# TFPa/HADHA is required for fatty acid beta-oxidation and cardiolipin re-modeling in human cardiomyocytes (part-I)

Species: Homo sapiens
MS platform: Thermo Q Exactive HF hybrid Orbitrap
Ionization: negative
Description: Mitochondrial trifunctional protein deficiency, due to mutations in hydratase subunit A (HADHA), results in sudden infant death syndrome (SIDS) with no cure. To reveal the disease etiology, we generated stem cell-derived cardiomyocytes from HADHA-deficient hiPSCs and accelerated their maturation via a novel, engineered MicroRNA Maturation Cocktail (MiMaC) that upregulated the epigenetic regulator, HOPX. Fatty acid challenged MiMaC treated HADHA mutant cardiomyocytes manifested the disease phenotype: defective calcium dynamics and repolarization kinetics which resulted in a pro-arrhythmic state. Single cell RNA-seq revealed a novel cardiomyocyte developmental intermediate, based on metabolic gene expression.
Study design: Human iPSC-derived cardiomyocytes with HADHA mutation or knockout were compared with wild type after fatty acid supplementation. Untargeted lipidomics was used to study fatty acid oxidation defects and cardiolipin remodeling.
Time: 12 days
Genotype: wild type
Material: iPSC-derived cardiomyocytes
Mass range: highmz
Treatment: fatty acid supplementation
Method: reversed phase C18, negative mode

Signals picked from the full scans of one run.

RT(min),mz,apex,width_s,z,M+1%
12.46,1505.1957,1.8e4,13,1,75
12.46,1352.4218,1.6e4,4,1,86
12.47,1354.3905,5.9e4,4,1,115
12.47,1327.3614,5.6e4,5,-,-
12.47,1300.3363,5.2e4,4,-,-
12.47,1340.3737,4.5e4,4,1,103
12.47,1304.3178,2.7e4,4,-,-
12.47,1273.3079,2.6e4,5,-,-
12.47,1318.3327,2.1e4,4,1,76
12.47,1362.2688,1.9e4,2,1,97
12.47,1740.8948,1.8e4,6,-,-
12.47,1226.3306,1.7e4,3,-,-
12.47,1742.9049,1.7e4,7,-,-
12.47,1315.3538,2.5e4,6,-,-
12.47,1490.5922,2.3e4,7,1,99
12.47,1240.3337,2.0e4,4,1,53
12.48,1253.3568,5.7e4,3,1,44
12.48,1301.3411,4.5e4,3,1,74
12.48,1741.8976,2.3e4,7,-,-
12.48,1331.3638,1.9e4,6,-,-
12.49,1754.9101,3.9e4,6,1,126
12.50,1396.4396,6.7e4,4,1,102
12.50,1328.3659,6.6e4,4,1,71
12.50,1295.4035,6.2e4,3,1,39
12.50,1342.3816,5.5e4,5,-,-
12.50,1369.4072,5.2e4,5,-,-
12.50,1356.3959,4.7e4,6,1,64
12.50,1382.4187,4.5e4,4,1,99
12.50,1314.3496,4.2e4,7,-,-
12.50,1768.9253,4.2e4,6,1,114
12.50,1410.4505,4.0e4,4,-,-
12.50,1344.3855,3.7e4,4,1,65
12.50,1374.3945,3.3e4,3,-,-
12.50,1544.2517,2.7e4,5,-,-
12.50,1303.3344,2.6e4,5,-,-
12.50,1380.4484,2.4e4,4,1,99
12.50,1981.6645,2.3e4,12,-,-
12.50,1360.3786,2.1e4,3,1,76
12.50,1316.3543,2.0e4,5,1,69
12.50,1373.4089,2.0e4,6,-,-
12.50,1532.6416,2.0e4,4,1,124
12.50,1477.5792,2.0e4,8,-,-
12.50,1394.4662,1.9e4,3,1,102
12.50,1496.5231,1.8e4,7,-,-
12.50,1435.5176,1.8e4,2,-,-
12.50,1509.5377,1.7e4,6,-,-
12.50,1461.5478,1.7e4,4,-,-
12.51,1380.2830,2.3e4,2,1,85
12.51,1394.2951,3.9e4,2,1,100
12.51,1375.3980,2.8e4,3,1,45
12.51,1389.4132,2.4e4,4,-,-
12.51,1601.7096,1.7e4,4,-,-
12.51,1343.3876,4.5e4,4,-,-
12.51,1424.4658,3.5e4,4,-,-
12.51,1422.4961,2.2e4,3,-,-
12.51,1436.5140,1.6e4,4,-,-
12.52,1322.4313,8.0e4,4,1,31
12.52,1370.4108,5.4e4,6,1,69
12.52,1411.4540,5.0e4,5,-,-
12.52,1438.4851,4.9e4,4,1,111
12.52,1398.4423,4.2e4,7,-,-
12.52,1384.4258,4.2e4,5,-,-
12.52,1425.4675,3.8e4,4,-,-
12.52,1388.4117,2.7e4,4,-,-
12.52,1282.3801,1.8e4,4,-,-
12.52,1602.7183,1.8e4,6,1,68
12.52,1423.4990,1.7e4,4,-,-
12.52,1402.4237,1.7e4,4,-,-
12.52,1574.6880,1.7e4,4,1,103
12.52,1492.5273,1.6e4,2,1,78
12.54,1440.4901,4.0e4,6,-,-
12.54,1416.4430,2.7e4,4,1,100
12.54,1798.9683,2.6e4,7,1,40
12.54,1400.4398,2.0e4,8,-,-
12.55,1338.4485,2.0e4,4,-,-
12.56,1480.5327,5.6e4,4,1,102
12.56,1412.4585,5.3e4,6,1,71
12.56,1385.4318,4.3e4,4,1,72
12.56,1452.4973,4.0e4,5,1,117
12.56,1426.4713,3.8e4,6,-,-
12.56,1494.5453,3.6e4,5,-,-
12.56,1466.5174,3.6e4,5,1,107
12.56,1796.9583,3.4e4,7,1,124
12.56,1810.9733,3.2e4,8,1,140
12.56,1399.4464,2.9e4,7,-,-
12.56,1430.4606,2.6e4,4,1,82
12.56,1428.4755,2.5e4,5,-,-
12.56,1783.9456,2.3e4,8,-,-
12.56,1441.4917,2.2e4,7,-,-
12.56,1324.4276,1.9e4,4,1,69
12.56,1464.5435,1.9e4,5,1,92
12.56,1478.5591,1.7e4,6,-,-
12.56,1492.5696,1.7e4,2,-,-
12.56,1644.7682,1.6e4,5,1,78
12.59,1522.5803,4.0e4,4,-,-
12.59,1458.4906,2.6e4,4,1,82
12.59,1483.5396,2.1e4,6,-,-
12.59,1429.4741,1.7e4,7,-,-
12.59,1427.4778,3.1e4,5,-,-
12.59,1839.0062,2.2e4,6,1,150
12.59,1853.0201,2.1e4,6,1,167
12.59,1466.5062,1.7e4,1,-,-
12.60,1404.5174,1.1e5,4,1,108
12.60,1523.5827,4.2e4,4,1,70
12.60,1454.5044,4.2e4,5,1,72
12.60,1495.5483,4.0e4,5,1,80
12.60,1482.5368,3.6e4,6,-,-
12.60,1468.5167,3.4e4,5,1,83
12.60,1508.5630,3.3e4,4,1,98
12.60,1536.5938,3.3e4,5,1,107
12.60,1501.5372,2.0e4,4,1,44
12.60,1498.5511,2.0e4,7,1,63
12.60,1366.4730,2.0e4,3,1,70
12.60,1380.4943,1.9e4,4,1,72
12.60,1442.4862,1.6e4,7,-,-
12.61,1421.5448,4.5e4,3,1,40
12.61,1500.5368,2.0e4,4,-,-
12.63,1449.5747,1.7e4,4,-,-
12.63,1446.5652,7.9e4,5,1,112
12.63,1564.6265,2.8e4,5,1,108
12.63,1538.5995,2.7e4,5,-,-
12.63,1497.5560,2.5e4,5,-,-
12.63,1550.6120,2.4e4,5,1,118
12.63,1578.6388,2.2e4,6,-,-
12.63,1514.5534,1.8e4,5,1,84
12.64,1579.6438,2.7e4,5,1,66
12.64,1552.6136,2.2e4,6,1,61
12.64,1896.0710,2.0e4,6,-,-
12.64,1448.5718,5.1e4,4,-,-
12.64,1488.6125,4.0e4,4,-,-
12.64,1511.5703,2.3e4,5,1,83
12.64,1539.6007,1.7e4,6,1,88
12.65,1606.6721,2.0e4,5,1,120
12.65,1592.6585,1.8e4,5,-,-
12.65,1489.6154,4.6e4,4,-,-
12.65,1593.6598,1.9e4,5,-,-
12.67,1502.6274,7.2e4,3,1,109
12.67,1516.6435,5.7e4,3,1,125
12.67,1490.6178,2.7e4,4,1,45
